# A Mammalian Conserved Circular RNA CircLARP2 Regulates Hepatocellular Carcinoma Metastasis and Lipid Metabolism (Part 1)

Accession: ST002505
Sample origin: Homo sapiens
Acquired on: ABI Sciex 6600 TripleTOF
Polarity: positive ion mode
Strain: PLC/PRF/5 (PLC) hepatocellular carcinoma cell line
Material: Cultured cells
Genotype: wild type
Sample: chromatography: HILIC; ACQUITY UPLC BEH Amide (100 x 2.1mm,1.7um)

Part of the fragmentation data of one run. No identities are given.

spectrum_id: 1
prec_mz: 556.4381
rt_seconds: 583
mz: [89.057,133.079,371.203]
intensity: [33,100,33]

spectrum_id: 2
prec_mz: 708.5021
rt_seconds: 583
mz: [607.362,607.393,663.449,663.463,663.489,663.539,690.806]
intensity: [33,33,67,33,100,33,33]

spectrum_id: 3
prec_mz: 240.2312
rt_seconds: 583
mz: [45.035,55.052,59.049,68.048,98.973,148.081]
intensity: [100,100,100,100,100,100]

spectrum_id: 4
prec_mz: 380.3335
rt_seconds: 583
mz: [45.029,46.062,89.060,133.091,177.116,195.116]
intensity: [50,50,100,100,100,50]

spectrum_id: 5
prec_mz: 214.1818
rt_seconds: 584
mz: [105.064]
intensity: [100]

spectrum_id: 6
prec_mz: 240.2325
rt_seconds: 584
mz: [196.087]
intensity: [100]

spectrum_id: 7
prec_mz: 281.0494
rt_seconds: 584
mz: [88.017]
intensity: [100]

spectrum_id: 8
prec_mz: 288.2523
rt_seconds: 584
mz: [93.067,116.074,168.961]
intensity: [100,100,100]

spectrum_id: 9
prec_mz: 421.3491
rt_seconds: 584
mz: [384.850]
intensity: [100]

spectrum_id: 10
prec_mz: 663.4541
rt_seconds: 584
mz: [495.272,551.326,551.343,607.383,607.427,663.445]
intensity: [25,100,25,100,75,50]

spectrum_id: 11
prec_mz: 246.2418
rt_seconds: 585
mz: [44.049,57.068,70.061,88.079,106.085,175.094,175.109,228.229,228.246,246.244]
intensity: [50,50,50,100,50,50,50,50,50,100]

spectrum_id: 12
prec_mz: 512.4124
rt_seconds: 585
mz: [89.060,133.083,177.112,256.271,283.248,327.176,327.188,327.219,414.030,452.843]
intensity: [100,50,25,25,25,25,25,25,25,25]

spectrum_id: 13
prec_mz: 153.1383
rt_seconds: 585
mz: [96.066,153.137]
intensity: [100,100]

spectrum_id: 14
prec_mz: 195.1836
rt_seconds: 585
mz: [45.033,46.064,83.058,96.066,152.132,195.184]
intensity: [100,50,50,50,50,100]

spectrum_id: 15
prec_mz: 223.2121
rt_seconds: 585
mz: [88.021,134.021,165.141,207.022]
intensity: [100,25,25,50]

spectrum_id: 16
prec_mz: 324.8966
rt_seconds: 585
mz: [46.063,124.937,149.021,150.023]
intensity: [50,50,100,50]

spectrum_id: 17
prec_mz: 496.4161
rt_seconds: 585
mz: [89.053,133.076,133.094,184.065,283.165]
intensity: [50,50,100,50,50]

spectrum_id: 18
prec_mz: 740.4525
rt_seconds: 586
mz: [723.463,740.442]
intensity: [100,100]

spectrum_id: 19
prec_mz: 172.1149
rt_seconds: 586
mz: [41.036,57.075,59.063,67.052,81.068,93.046,94.063,126.079]
intensity: [33,33,33,100,67,33,33,33]

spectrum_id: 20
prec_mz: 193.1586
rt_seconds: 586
mz: [59.052,67.052,136.102,147.035]
intensity: [100,50,50,50]

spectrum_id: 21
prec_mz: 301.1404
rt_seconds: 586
mz: [45.032,46.066]
intensity: [100,100]

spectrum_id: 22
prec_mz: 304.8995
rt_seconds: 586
mz: [184.071]
intensity: [100]

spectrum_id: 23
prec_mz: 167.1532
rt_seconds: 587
mz: [107.063]
intensity: [100]

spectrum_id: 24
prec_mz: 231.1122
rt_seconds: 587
mz: [149.073,189.103,213.093]
intensity: [33,33,100]

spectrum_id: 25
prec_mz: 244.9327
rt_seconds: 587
mz: [87.044,93.065,227.222]
intensity: [100,50,50]

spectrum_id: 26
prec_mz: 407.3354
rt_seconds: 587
mz: [303.891]
intensity: [100]

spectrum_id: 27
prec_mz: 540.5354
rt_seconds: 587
mz: [89.057,133.083,327.191]
intensity: [50,100,50]

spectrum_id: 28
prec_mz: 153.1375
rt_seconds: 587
mz: [110.078]
intensity: [100]

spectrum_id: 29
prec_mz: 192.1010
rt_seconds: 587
mz: [42.032,58.993,72.080,86.986,100.022,149.080,150.092]
intensity: [100,100,50,50,100,50,50]

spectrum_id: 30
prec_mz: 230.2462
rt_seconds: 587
mz: [41.036,230.250]
intensity: [100,100]

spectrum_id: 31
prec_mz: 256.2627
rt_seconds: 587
mz: [57.068,115.054]
intensity: [100,100]

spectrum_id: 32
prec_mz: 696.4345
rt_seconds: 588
mz: [133.084,679.368,679.405,696.425,696.440]
intensity: [33,33,67,100,33]

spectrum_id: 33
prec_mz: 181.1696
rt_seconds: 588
mz: [77.037,80.047,93.068,96.070,98.970,98.987,108.047,109.076,110.084,124.091,124.100,138.114,181.169]
intensity: [26,26,26,50,100,50,26,50,50,26,76,26,50]

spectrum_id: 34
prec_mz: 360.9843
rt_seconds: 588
mz: [81.072,88.022,116.040,116.049,178.082,244.938,324.870,333.133]
intensity: [100,100,100,100,100,100,100,100]

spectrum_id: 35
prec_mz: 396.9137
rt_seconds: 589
mz: [59.060,164.925,176.051,325.211,378.882]
intensity: [100,33,33,33,33]

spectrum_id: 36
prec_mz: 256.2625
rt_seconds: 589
mz: [45.034,71.084,74.057,88.080,89.064,95.082,102.095,109.102,116.101,133.076]
intensity: [50,50,50,100,50,50,50,50,50,50]

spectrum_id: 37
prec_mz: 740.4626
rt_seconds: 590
mz: [133.089,723.387,723.433,723.455]
intensity: [50,50,100,50]

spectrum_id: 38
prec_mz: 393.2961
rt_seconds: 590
mz: [150.020,393.301]
intensity: [52,100]

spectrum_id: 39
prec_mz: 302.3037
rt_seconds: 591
mz: [46.063,98.057,106.079,302.306]
intensity: [100,50,50,50]

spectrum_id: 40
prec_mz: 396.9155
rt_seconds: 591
mz: [59.062,177.054]
intensity: [100,33]

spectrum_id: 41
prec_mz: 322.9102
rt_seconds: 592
mz: [59.061,304.888,304.908]
intensity: [100,100,100]

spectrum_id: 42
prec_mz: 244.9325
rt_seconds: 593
mz: [46.066,57.065,69.069,87.044,88.974,142.031,171.093,186.909,198.091]
intensity: [67,33,33,100,33,33,33,33,33]

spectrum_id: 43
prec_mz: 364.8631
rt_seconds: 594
mz: [71.088,88.022,89.055,116.048,136.090,244.938,302.921,305.878,307.271,328.860,328.922,328.937,346.857]
intensity: [57,57,57,100,57,100,57,57,57,57,100,100,57]

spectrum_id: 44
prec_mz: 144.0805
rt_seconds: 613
mz: [43.017,55.053,81.071,101.039,103.050,115.051,128.052,144.080]
intensity: [20,20,40,20,20,40,40,100]

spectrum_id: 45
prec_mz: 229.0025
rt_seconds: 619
mz: [43.018,55.053,56.051,56.057,57.027,57.064,67.052,68.053,69.070,70.067,73.005,77.037,81.073,83.087,85.060,85.938,91.052,95.058,95.084,96.050,96.088,97.095,99.007,99.042,107.091,109.070,110.106,127.960]
intensity: [29,50,29,29,29,29,79,29,50,29,29,29,100,79,29,29,50,29,100,29,79,29,79,29,29,29,50,79]

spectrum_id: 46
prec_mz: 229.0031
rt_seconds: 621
mz: [41.040,43.018,43.053,53.033,55.055,57.071,58.070,67.056,69.071,81.068,82.070,83.086,85.941,91.054,93.075,95.087,96.088,97.064,99.004,105.069,109.098,126.965,127.955,128.949,131.087,133.096,141.076,157.096]
intensity: [29,29,29,29,50,79,29,100,50,79,50,79,50,50,100,79,50,50,79,29,50,29,79,29,29,29,29,50]
